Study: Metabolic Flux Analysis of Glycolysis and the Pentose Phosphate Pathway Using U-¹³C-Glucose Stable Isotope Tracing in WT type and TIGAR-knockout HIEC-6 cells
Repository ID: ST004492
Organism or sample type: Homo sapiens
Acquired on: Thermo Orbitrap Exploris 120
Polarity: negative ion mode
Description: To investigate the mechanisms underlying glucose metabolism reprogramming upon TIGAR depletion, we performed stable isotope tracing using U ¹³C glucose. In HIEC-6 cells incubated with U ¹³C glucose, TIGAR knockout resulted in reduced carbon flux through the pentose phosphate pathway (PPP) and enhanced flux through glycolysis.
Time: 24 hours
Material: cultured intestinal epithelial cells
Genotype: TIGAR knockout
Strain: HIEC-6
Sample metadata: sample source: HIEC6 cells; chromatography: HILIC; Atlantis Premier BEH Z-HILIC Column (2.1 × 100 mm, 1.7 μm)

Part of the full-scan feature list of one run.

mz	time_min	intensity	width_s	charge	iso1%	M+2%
219.090	3.49	2.4e5	2	-	-	-
180.860	3.50	4.9e5	2	-	-	-
838.506	3.50	2.6e5	4	-	-	-
197.973	3.50	2.0e5	9	-	-	-
94.925	3.50	1.6e6	4	-	-	-
217.083	3.50	7.5e5	3	-	-	-
78.959	3.50	6.4e5	7	-	-	-
142.973	3.50	4.3e5	9	-	-	-
324.030	3.50	2.2e5	7	-	-	-
72.943	3.50	2.2e5	7	-	-	-
129.039	3.50	1.3e6	3	-	-	-
194.906	3.50	1.1e6	2	-	-	-
80.965	3.50	4.8e5	3	-	-	-
127.874	3.50	2.9e5	5	-	-	-
319.007	3.51	5.6e5	6	-	-	-
327.024	3.51	2.9e5	6	-	-	-
695.333	3.51	2.4e5	4	-	-	-
945.010	3.51	2.1e5	4	-	-	-
96.970	3.51	8.2e5	7	-	-	-
132.886	3.51	4.7e5	7	-	-	-
118.042	3.51	4.5e5	1	-	-	-
140.976	3.51	3.8e5	9	-	-	-
167.838	3.51	3.8e5	4	-	-	-
89.970	3.51	2.0e5	9	-	-	-
195.976	3.52	4.0e5	9	-	-	-
283.030	3.52	7.8e5	6	-	-	-
276.932	3.52	4.5e5	3	-	-	-
199.072	3.52	3.2e5	2	-	-	-
146.046	3.53	1.6e6	2	1	9	-
148.053	3.53	1.4e6	2	-	-	-
128.892	3.53	1.3e6	8	1	13	-
289.050	3.53	9.1e5	6	-	-	-
379.145	3.53	7.6e5	4	-	-	-
116.035	3.53	7.5e5	2	-	-	-
82.954	3.53	5.3e5	8	-	-	-
321.004	3.53	3.3e5	4	-	-	-
179.860	3.53	3.2e5	4	-	-	-
148.864	3.53	2.8e5	4	-	-	-
176.859	3.53	2.8e5	4	-	-	-
156.945	3.53	2.2e5	4	-	-	-
104.035	3.53	2.0e5	5	-	-	-
216.854	3.53	2.0e6	2	-	-	-
302.052	3.53	8.5e5	5	-	-	-
325.027	3.53	8.0e5	7	-	-	-
74.025	3.53	7.4e5	3	-	-	-
180.860	3.53	6.8e5	3	-	-	-
159.939	3.53	6.3e5	4	-	-	-
118.042	3.53	5.5e5	1	-	-	-
198.954	3.53	4.1e5	5	-	-	-
117.929	3.53	3.9e5	3	-	-	-
873.341	3.53	3.2e5	2	-	-	-
271.039	3.53	2.7e5	2	-	-	-
980.013	3.53	2.1e5	7	-	-	-
170.832	3.54	9.2e5	3	-	-	-
114.949	3.54	7.8e5	4	-	-	-
240.051	3.54	4.0e5	5	-	-	-
98.025	3.54	2.9e5	7	-	-	-
88.040	3.54	2.3e5	9	-	-	-
180.856	3.54	2.1e5	5	-	-	-
130.889	3.54	1.2e6	4	-	-	-
182.862	3.54	3.3e5	5	-	-	-
127.874	3.54	2.9e5	2	-	-	-
176.859	3.54	2.4e5	2	-	-	-
192.911	3.54	2.1e5	2	-	-	-
114.934	3.54	2.1e5	5	-	-	-
144.870	3.55	6.4e5	5	-	-	-
178.859	3.55	5.8e5	4	-	-	-
96.922	3.55	5.4e5	4	-	-	-
174.861	3.55	4.8e5	5	-	-	-
177.860	3.55	4.5e5	5	-	-	-
117.929	3.55	4.0e5	4	-	-	-
146.867	3.55	6.7e5	4	-	-	-
195.906	3.55	4.8e5	2	-	-	-
229.093	3.55	4.4e5	1	-	-	-
234.802	3.55	3.8e5	3	-	-	-
138.896	3.55	3.2e5	4	-	-	-
155.911	3.55	2.7e5	2	-	-	-
152.884	3.55	2.4e5	3	-	-	-
167.066	3.55	2.4e5	4	-	-	-
130.087	3.55	1.4e6	8	1	9	-
116.072	3.55	8.9e5	14	-	-	-
285.002	3.55	8.5e5	3	-	-	-
278.981	3.55	7.2e5	3	-	-	-
268.801	3.55	4.4e5	3	-	-	-
164.072	3.55	3.8e5	9	-	-	-
174.829	3.55	3.1e5	1	-	-	-
270.798	3.55	3.0e5	2	-	-	-
150.887	3.55	2.5e5	3	-	-	-
208.845	3.55	2.4e5	2	-	-	-
213.926	3.55	2.3e5	7	-	-	-
89.024	3.56	1.8e6	5	-	-	-
217.854	3.56	7.7e5	4	-	-	-
236.799	3.56	4.5e5	2	-	-	-
266.804	3.56	3.7e5	1	-	-	-
214.859	3.56	3.4e5	3	-	-	-
232.802	3.56	3.3e5	2	-	-	-
284.775	3.56	2.8e5	2	-	-	-
210.842	3.56	2.6e5	3	-	-	-
218.852	3.56	2.2e5	1	-	-	-
201.071	3.56	8.3e5	10	-	-	-
172.830	3.56	6.7e5	5	-	-	-
550.198	3.56	4.7e5	2	-	-	-
160.936	3.56	4.6e5	4	-	-	-
320.062	3.56	2.8e5	4	-	-	-
230.801	3.56	2.8e5	1	-	-	-
233.800	3.56	2.8e5	2	-	-	-
128.871	3.56	2.7e5	1	-	-	-
219.845	3.56	2.5e5	1	-	-	-
280.785	3.56	2.4e5	2	-	-	-
228.804	3.56	2.3e5	3	-	-	-
199.851	3.56	2.3e5	5	-	-	-
231.803	3.56	2.3e5	3	-	-	-
203.087	3.57	1.9e6	10	-	-	-
138.890	3.57	1.3e6	4	-	-	-
156.912	3.57	3.5e5	7	-	-	-
200.806	3.57	2.8e5	3	-	-	-
114.921	3.57	2.7e5	9	-	-	-
270.110	3.57	2.5e5	2	-	-	-
234.799	3.57	2.5e5	2	-	-	-
155.866	3.57	1.9e6	3	-	-	-
197.808	3.57	1.5e6	4	1	15	52
170.833	3.57	1.1e6	3	-	-	-
294.709	3.57	1.1e6	1	-	-	-
296.705	3.57	7.1e5	2	-	-	-
293.710	3.57	6.4e5	1	-	-	-
112.923	3.57	5.3e5	8	-	-	-
168.836	3.57	4.8e5	4	-	-	-
114.056	3.57	4.2e5	10	-	-	-
295.707	3.57	4.0e5	2	-	-	-
290.715	3.57	3.9e5	1	-	-	-
174.829	3.57	3.3e5	2	-	-	-
167.939	3.57	3.1e5	5	-	-	-
172.832	3.57	2.8e5	6	-	-	-
201.802	3.57	2.5e5	2	-	-	-
298.702	3.57	2.3e5	2	-	-	-
156.866	3.57	2.1e5	3	-	-	-
234.820	3.58	1.1e6	2	-	-	-
195.811	3.58	1.0e6	5	-	-	-
292.712	3.58	9.2e5	1	-	-	-
201.026	3.58	5.4e5	4	-	-	-
154.869	3.58	3.4e5	2	-	-	-
157.863	3.58	3.1e5	3	-	-	-
297.704	3.58	3.0e5	2	-	-	-
281.249	3.58	2.5e5	7	-	-	-
291.713	3.58	2.3e5	1	-	-	-
235.820	3.58	2.2e5	1	-	-	-
236.817	3.58	3.0e5	2	-	-	-
114.920	3.58	2.1e5	8	-	-	-
148.053	3.59	7.4e5	2	-	-	-
211.929	3.59	7.2e5	7	-	-	-
210.931	3.59	3.8e5	7	-	-	-
283.264	3.59	3.7e5	31	-	-	-
118.900	3.59	2.7e5	5	-	-	-
108.902	3.59	6.5e5	1	-	-	-
189.861	3.60	3.6e5	2	-	-	-
110.899	3.60	5.4e5	2	-	-	-
156.991	3.60	5.3e5	1	-	-	-
191.984	3.60	5.2e5	3	-	-	-
144.866	3.60	4.7e5	1	-	-	-
71.014	3.60	4.0e5	3	-	-	-
146.863	3.60	2.7e5	1	-	-	-
192.856	3.60	2.5e5	1	-	-	-
108.902	3.60	9.3e5	1	-	-	-
148.053	3.60	5.3e5	1	-	-	-
278.981	3.60	5.0e5	1	-	-	-
105.038	3.60	3.0e5	3	-	-	-
187.885	3.60	2.9e5	5	-	-	-
372.129	3.61	2.0e6	1	-	-	-
158.939	3.61	1.8e6	1	1	3	-
378.149	3.61	1.1e6	1	-	-	-
220.050	3.61	5.6e5	1	-	-	-
98.949	3.61	4.4e5	2	-	-	-
123.048	3.61	4.2e5	2	-	-	-
378.142	3.61	4.0e5	1	-	-	-
372.122	3.61	3.1e5	1	-	-	-
114.949	3.61	2.6e5	2	-	-	-
179.056	3.61	1.6e6	5	-	-	-
130.087	3.61	9.4e5	7	-	-	-
366.109	3.61	9.0e5	1	-	-	-
389.085	3.61	5.2e5	1	-	-	-
112.986	3.61	4.8e5	3	-	-	-
313.104	3.61	4.4e5	1	-	-	-
395.105	3.61	3.6e5	1	-	-	-
116.972	3.61	3.6e5	2	-	-	-
383.065	3.61	2.3e5	1	-	-	-
185.076	3.62	1.9e6	1	-	-	-
85.004	3.62	4.5e5	9	-	-	-
311.098	3.62	4.1e5	1	-	-	-
317.118	3.62	4.0e5	1	-	-	-
75.009	3.62	3.5e5	4	-	-	-
307.084	3.62	3.3e5	1	-	-	-
113.024	3.63	1.9e6	1	-	-	-
158.989	3.63	5.8e5	1	-	-	-
191.984	3.63	5.6e5	7	-	-	-
149.055	3.63	4.9e5	2	-	-	-
90.019	3.63	3.8e5	5	-	-	-
157.994	3.63	3.8e5	1	-	-	-
89.043	3.64	1.6e6	2	-	-	-
185.076	3.64	1.6e6	1	-	-	-
101.024	3.64	1.2e6	3	-	-	-
167.066	3.64	8.5e5	2	-	-	-
201.025	3.64	6.3e5	4	-	-	-
143.035	3.64	3.7e5	5	1	12	-
100.031	3.64	3.0e5	5	-	-	-
95.014	3.64	2.3e5	5	-	-	-
113.024	3.65	2.1e6	2	1	8	5
141.017	3.65	2.0e6	5	-	-	-
85.029	3.65	1.4e6	3	1	7	22
123.048	3.65	1.2e6	5	-	-	-
119.035	3.65	7.8e5	5	1	6	-
161.046	3.65	6.7e5	5	1	8	-
149.055	3.65	5.1e5	3	-	-	-
136.052	3.65	3.9e5	4	-	-	-
158.998	3.65	2.9e5	5	-	-	-
105.038	3.65	1.5e6	5	-	-	-
158.989	3.65	1.2e6	2	-	-	-
76.040	3.65	4.5e5	4	-	-	-
73.029	3.65	4.1e5	6	-	-	-
87.009	3.65	3.1e5	5	-	-	-
131.035	3.65	3.1e5	5	-	-	-
103.022	3.65	2.4e5	5	-	-	-
244.094	3.66	2.6e5	2	-	-	-
83.014	3.66	2.2e5	5	-	-	-
157.994	3.67	8.4e5	2	-	-	-
128.035	3.67	1.7e6	1	-	-	-
128.035	3.69	1.5e6	2	-	-	-
157.994	3.69	1.3e6	1	-	-	-
132.946	3.70	1.3e6	2	-	-	-
1038.783	3.70	2.0e5	3	1	42	-
328.900	3.71	8.5e5	8	-	-	-
688.809	3.71	4.7e5	7	-	-	-
134.943	3.71	4.3e5	9	-	-	-
748.849	3.71	3.2e5	4	1	21	-
356.941	3.71	2.9e5	4	-	-	-
157.994	3.71	1.7e6	1	1	20	9
842.830	3.71	1.4e6	4	1	21	60
203.087	3.71	5.4e5	7	-	-	-
720.809	3.71	3.1e5	7	-	-	-
230.923	3.71	2.5e5	8	-	-	-
818.785	3.71	2.4e5	7	1	19	96
132.946	3.72	1.3e6	4	-	-	-
940.806	3.72	5.8e5	3	1	24	65
524.854	3.72	4.2e5	7	-	-	-
622.831	3.72	3.8e5	8	1	17	74
980.742	3.72	3.7e5	6	1	30	90
428.875	3.72	3.5e5	7	1	13	20
604.865	3.72	2.5e5	6	-	-	-
526.852	3.72	2.4e5	7	1	18	36
552.894	3.72	2.2e5	4	1	22	-
71.875	3.72	2.2e5	4	-	-	-
784.788	3.72	8.6e5	5	1	17	59
882.765	3.72	7.0e5	5	1	19	62
332.953	3.72	5.9e5	7	1	10	-
588.834	3.72	5.9e5	6	1	13	53
426.877	3.72	5.8e5	8	-	-	-
528.907	3.72	5.7e5	4	-	-	-
630.902	3.72	5.6e5	6	1	20	38
430.930	3.72	4.5e5	5	-	-	-
310.934	3.72	4.4e5	4	-	-	-
650.872	3.72	4.1e5	3	-	-	-
330.898	3.72	3.9e5	8	-	-	-
728.879	3.72	3.9e5	4	1	17	47
408.911	3.72	3.7e5	6	1	14	23
454.917	3.72	2.9e5	3	-	-	-
722.806	3.72	2.5e5	7	1	17	45
846.826	3.72	2.2e5	3	-	-	-
826.856	3.72	2.1e5	5	1	30	46
431.928	3.73	1.5e6	5	1	11	17
529.905	3.73	1.5e6	5	1	18	23
434.948	3.73	1.1e6	5	1	12	22
333.951	3.73	1.0e6	8	-	-	-
686.811	3.73	8.9e5	7	1	19	-
238.994	3.73	8.8e5	6	1	10	10
89.025	3.73	7.3e5	2	-	-	-
130.087	3.73	6.4e5	1	-	-	-
506.888	3.73	3.4e5	4	1	13	32
336.971	3.73	1.3e6	6	1	11	18
334.948	3.74	2.4e5	6	-	-	-
532.925	3.74	5.8e5	5	-	-	-
215.033	3.75	9.3e5	2	-	-	-
128.035	3.76	1.3e6	4	-	-	-
238.969	3.76	3.0e5	19	-	-	-
221.031	3.77	8.7e5	2	1	7	-
208.119	3.77	4.6e5	2	1	10	-
118.051	3.77	3.6e5	3	-	-	-
209.155	3.77	2.4e5	8	-	-	-
92.034	3.77	1.6e6	3	-	-	-
119.017	3.77	5.4e5	2	1	5	-
148.007	3.77	2.7e5	2	-	-	-
112.986	3.77	2.4e5	11	-	-	-
116.929	3.78	9.1e5	2	-	-	-
211.082	3.78	8.0e5	2	1	7	-
83.025	3.78	2.1e5	5	-	-	-
128.035	3.79	1.1e6	3	-	-	-
98.949	3.80	4.5e5	6	-	-	-
194.906	3.80	3.3e5	1	-	-	-
158.939	3.82	1.9e6	4	-	-	-
236.953	3.83	3.6e5	3	-	-	-
159.939	3.83	3.0e5	4	-	-	-
116.972	3.83	3.9e5	2	-	-	-
218.958	3.83	2.8e5	20	-	-	-
128.035	3.84	1.1e6	2	-	-	-
236.971	3.84	1.8e6	28	1	7	-
117.929	3.84	5.3e5	2	-	-	-
195.906	3.84	3.2e5	4	1	12	-
194.906	3.86	2.0e6	4	-	-	-
190.986	3.86	3.1e5	18	-	-	-
210.931	3.86	2.3e5	7	-	-	-
114.934	3.87	2.4e5	5	-	-	-
160.936	3.87	6.7e5	4	-	-	-
98.949	3.87	3.2e5	2	-	-	-
338.043	3.88	1.2e6	1	1	6	6
295.050	3.88	1.1e6	1	1	5	30
311.024	3.88	8.3e5	2	1	11	51
132.030	3.88	3.0e5	2	-	-	-
283.081	3.88	2.1e5	1	-	-	-
322.069	3.88	2.0e6	1	1	9	-
165.837	3.88	1.3e6	2	-	-	-
191.984	3.88	8.7e5	18	-	-	-
170.833	3.88	4.4e5	1	-	-	-
167.834	3.88	4.2e5	2	-	-	-
168.836	3.88	2.8e5	2	-	-	-
137.892	3.88	2.6e5	2	-	-	-
427.056	3.88	2.4e5	2	-	-	-
172.830	3.88	2.3e5	1	-	-	-
335.068	3.88	2.2e6	6	1	13	10
128.035	3.88	1.3e6	6	-	-	-
92.034	3.88	1.3e6	7	-	-	-
452.007	3.88	3.4e5	2	-	-	-
499.178	3.88	3.1e5	5	-	-	-
595.149	3.88	2.9e5	2	-	-	-
451.009	3.88	2.3e5	1	-	-	-
144.866	3.88	2.3e5	1	-	-	-
485.203	3.89	1.5e6	4	-	-	-
789.200	3.89	9.0e5	5	1	43	-
89.024	3.89	7.3e5	8	-	-	-
392.982	3.89	5.6e5	5	-	-	-
217.854	3.89	2.9e5	1	-	-	-
1027.297	3.89	2.8e5	1	-	-	-
237.337	3.89	2.4e5	1	-	-	-
331.983	3.89	9.0e5	5	-	-	-
85.579	3.89	4.7e5	1	-	-	-
256.094	3.89	2.4e5	1	-	-	-
567.224	3.90	5.5e5	2	-	-	-
209.155	3.90	3.4e5	7	-	-	-
370.959	3.90	3.0e5	5	-	-	-
355.034	3.90	2.7e5	1	-	-	-
532.107	3.90	1.0e6	2	1	20	-
173.057	3.90	6.6e5	3	-	-	-
494.193	3.90	4.3e5	2	-	-	-
165.051	3.91	1.2e6	2	-	-	-
255.233	3.91	7.5e5	31	-	-	-
355.028	3.91	5.6e5	3	-	-	-
774.203	3.91	4.4e5	4	-	-	-
567.236	3.91	4.2e5	2	-	-	-
236.859	3.91	3.4e5	1	-	-	-
354.030	3.91	1.4e6	5	-	-	-
335.022	3.91	1.0e6	3	-	-	-
237.339	3.91	6.0e5	3	-	-	-
93.973	3.91	3.3e5	2	-	-	-
236.877	3.91	3.0e5	3	-	-	-
79.957	3.92	2.2e6	3	-	-	-
338.016	3.92	1.5e6	3	1	23	-
236.845	3.92	5.9e5	3	-	-	-
237.337	3.92	4.3e5	3	-	-	-
309.002	3.92	4.1e5	2	-	-	-
774.229	3.92	3.0e5	4	-	-	-
136.007	3.92	3.0e5	2	-	-	-
120.032	3.92	2.9e5	31	-	-	-
201.071	3.92	1.7e6	3	1	24	-
130.087	3.92	7.4e5	7	-	-	-
236.843	3.92	4.3e5	4	-	-	-
116.072	3.92	4.2e5	9	-	-	-
237.306	3.92	3.4e5	3	-	-	-
735.272	3.92	2.9e5	3	-	-	-
339.013	3.92	8.1e5	4	-	-	-
240.084	3.92	4.0e5	4	-	-	-
281.098	3.92	3.4e5	4	-	-	-
353.032	3.93	1.2e6	4	-	-	-
531.110	3.93	4.5e5	4	-	-	-
607.148	3.93	3.5e5	4	-	-	-
85.468	3.93	2.8e5	4	-	-	-
217.854	3.93	2.8e5	4	-	-	-
112.986	3.93	2.5e5	7	-	-	-
751.244	3.93	2.4e5	2	-	-	-
105.019	3.93	2.4e5	2	-	-	-
216.854	3.93	1.3e6	6	-	-	-
773.227	3.93	9.3e5	5	-	-	-
108.029	3.93	6.4e5	3	-	-	-
1011.323	3.93	4.4e5	2	-	-	-
650.044	3.93	3.4e5	1	-	-	-
567.086	3.93	3.0e5	1	-	-	-
112.923	3.93	2.7e5	7	-	-	-
319.095	3.94	2.0e6	7	-	-	-
366.966	3.94	1.6e6	5	-	-	-
85.579	3.94	5.1e5	3	-	-	-
757.253	3.94	3.9e5	2	-	-	-
156.945	3.94	3.0e5	4	-	-	-
790.203	3.94	2.4e5	1	-	-	-
136.892	3.95	2.1e6	1	-	-	-
